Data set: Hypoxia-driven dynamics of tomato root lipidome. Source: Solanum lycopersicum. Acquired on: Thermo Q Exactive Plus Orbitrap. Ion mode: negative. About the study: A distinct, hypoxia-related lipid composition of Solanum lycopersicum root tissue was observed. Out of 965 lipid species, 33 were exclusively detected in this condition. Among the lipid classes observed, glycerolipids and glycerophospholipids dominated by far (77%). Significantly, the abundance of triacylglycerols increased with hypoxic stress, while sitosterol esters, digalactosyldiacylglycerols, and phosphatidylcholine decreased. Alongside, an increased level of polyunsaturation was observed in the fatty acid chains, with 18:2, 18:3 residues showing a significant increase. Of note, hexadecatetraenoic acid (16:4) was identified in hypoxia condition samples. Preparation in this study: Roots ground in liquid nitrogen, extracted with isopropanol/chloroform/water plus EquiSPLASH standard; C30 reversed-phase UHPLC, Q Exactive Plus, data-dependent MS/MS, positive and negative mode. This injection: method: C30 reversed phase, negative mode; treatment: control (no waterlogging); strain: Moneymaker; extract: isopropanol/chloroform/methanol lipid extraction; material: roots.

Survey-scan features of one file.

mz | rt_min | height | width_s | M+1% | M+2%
190.8875 | 38.38 | 2.7e5 | 20 | - | -
204.9396 | 38.38 | 2.2e5 | 36 | - | -
188.8869 | 38.38 | 2.0e5 | 19 | - | -
159.8927 | 38.38 | 1.8e5 | 23 | - | -
201.9400 | 38.38 | 1.8e5 | 19 | - | -
184.8888 | 38.38 | 1.6e5 | 21 | - | -
156.8937 | 38.38 | 1.5e5 | 20 | - | -
202.9389 | 38.38 | 1.4e5 | 165 | - | -
160.8915 | 38.38 | 1.4e5 | 215 | - | -
192.8895 | 38.38 | 1.3e5 | 17 | - | -
186.8871 | 38.38 | 1.1e5 | 18 | - | -
189.8880 | 38.38 | 1.1e5 | 18 | - | -
164.8943 | 38.38 | 9.7e4 | 42 | - | -
129.0180 | 38.38 | 9.1e4 | 936 | - | -
161.8929 | 38.38 | 8.8e4 | 24 | - | -
206.9418 | 38.38 | 8.8e4 | 10 | - | -
200.9393 | 38.38 | 8.6e4 | 24 | - | -
215.0091 | 38.38 | 7.2e4 | 815 | - | -
249.9777 | 38.38 | 6.7e4 | 356 | - | -
114.9884 | 38.40 | 1.8e5 | 43 | - | -
198.9409 | 38.40 | 1.6e5 | 10 | - | -
452.9226 | 38.40 | 1.3e5 | 5 | - | -
158.8919 | 38.40 | 1.1e5 | 16 | - | -
127.0363 | 38.40 | 9.6e4 | 6 | - | -
203.9402 | 38.40 | 9.3e4 | 24 | - | -
157.0106 | 38.40 | 8.6e4 | 6 | - | -
196.9461 | 38.40 | 6.9e4 | 8 | - | -
100.9244 | 38.43 | 4.5e5 | 6 | - | -
128.9582 | 38.43 | 4.4e5 | 8 | - | -
261.9140 | 38.43 | 3.7e5 | 6 | - | -
131.9143 | 38.43 | 3.7e5 | 6 | - | -
260.9161 | 38.43 | 3.0e5 | 6 | - | -
328.9036 | 38.43 | 1.6e5 | 6 | - | -
329.9015 | 38.43 | 1.6e5 | 6 | - | -
134.9204 | 38.43 | 1.4e5 | 8 | - | -
262.9116 | 38.43 | 1.2e5 | 6 | - | -
176.9123 | 38.46 | 1.5e5 | 14 | - | -
118.9350 | 38.46 | 1.3e5 | 25 | 12 | -
343.9947 | 38.46 | 9.9e4 | 10 | - | -
226.9621 | 38.46 | 9.6e4 | 11 | - | -
224.8797 | 38.48 | 4.5e5 | 18 | - | -
312.8362 | 38.48 | 4.3e5 | 8 | 25 | 4
218.8773 | 38.48 | 3.5e5 | 26 | - | -
187.8879 | 38.48 | 1.8e5 | 25 | - | -
328.8309 | 38.48 | 1.5e5 | 5 | - | -
101.9226 | 38.48 | 1.5e5 | 31 | - | -
280.8981 | 38.48 | 1.3e5 | 8 | - | -
326.8881 | 38.48 | 1.1e5 | 6 | - | -
115.9148 | 38.48 | 1.0e5 | 15 | - | -
328.8100 | 38.48 | 9.0e4 | 6 | - | -
116.9304 | 38.48 | 7.8e4 | 11 | - | -
221.8782 | 38.51 | 4.1e5 | 19 | - | -
228.9053 | 38.51 | 3.5e5 | 17 | - | -
275.8954 | 38.51 | 1.7e5 | 13 | - | -
161.9174 | 38.51 | 1.6e5 | 19 | 17 | -
116.9236 | 38.51 | 8.7e4 | 13 | - | -
144.8648 | 38.51 | 8.6e4 | 23 | - | -
158.9228 | 38.51 | 7.4e4 | 19 | - | -
116.8855 | 38.51 | 7.3e4 | 22 | - | -
128.9272 | 38.51 | 6.6e4 | 31 | - | -
101.9322 | 38.54 | 5.4e5 | 18 | 6 | -
117.9176 | 38.54 | 4.6e5 | 12 | - | -
156.9799 | 38.54 | 4.4e5 | 44 | - | -
334.8544 | 38.54 | 4.2e5 | 12 | - | -
333.8558 | 38.54 | 4.1e5 | 10 | - | -
330.8567 | 38.54 | 3.5e5 | 10 | 13 | 61
417.8756 | 38.54 | 3.3e5 | 41 | 39 | -
335.8558 | 38.54 | 3.0e5 | 11 | - | -
242.9055 | 38.54 | 2.9e5 | 16 | - | -
130.9276 | 38.54 | 2.7e5 | 53 | - | -
260.8987 | 38.54 | 2.3e5 | 19 | - | -
144.9161 | 38.54 | 1.1e5 | 18 | - | -
210.9157 | 38.54 | 1.0e5 | 44 | - | -
260.8434 | 38.54 | 9.8e4 | 20 | - | -
101.9399 | 38.54 | 8.8e4 | 12 | - | -
272.9011 | 38.54 | 8.1e4 | 14 | - | -
246.8234 | 38.54 | 7.7e4 | 10 | - | -
160.9900 | 38.54 | 7.5e4 | 20 | - | -
150.8883 | 38.54 | 7.3e4 | 21 | - | -
415.8812 | 38.54 | 6.7e4 | 13 | - | -
243.9055 | 38.54 | 6.3e4 | 16 | - | -
214.9086 | 38.54 | 6.2e4 | 19 | - | -
134.8933 | 38.56 | 5.1e5 | 13 | - | -
201.8582 | 38.56 | 4.1e5 | 24 | - | -
256.9061 | 38.56 | 3.9e5 | 26 | - | -
228.8532 | 38.56 | 2.1e5 | 16 | - | -
198.8636 | 38.56 | 2.0e5 | 21 | - | -
236.0824 | 38.56 | 1.2e5 | 19 | - | -
115.9594 | 38.56 | 1.1e5 | 26 | - | -
235.0846 | 38.56 | 1.1e5 | 17 | 15 | 41
102.9304 | 38.56 | 1.1e5 | 34 | - | -
144.9281 | 38.56 | 1.0e5 | 16 | - | -
144.9782 | 38.56 | 9.6e4 | 22 | - | -
116.9314 | 38.56 | 9.5e4 | 23 | - | -
202.8566 | 38.56 | 9.4e4 | 24 | - | -
197.8557 | 38.56 | 8.2e4 | 31 | - | -
115.9151 | 38.59 | 1.1e5 | 14 | - | -
307.8806 | 38.59 | 9.7e4 | 26 | - | -
244.8484 | 38.61 | 3.3e5 | 44 | - | -
216.8531 | 38.61 | 3.2e5 | 37 | - | -
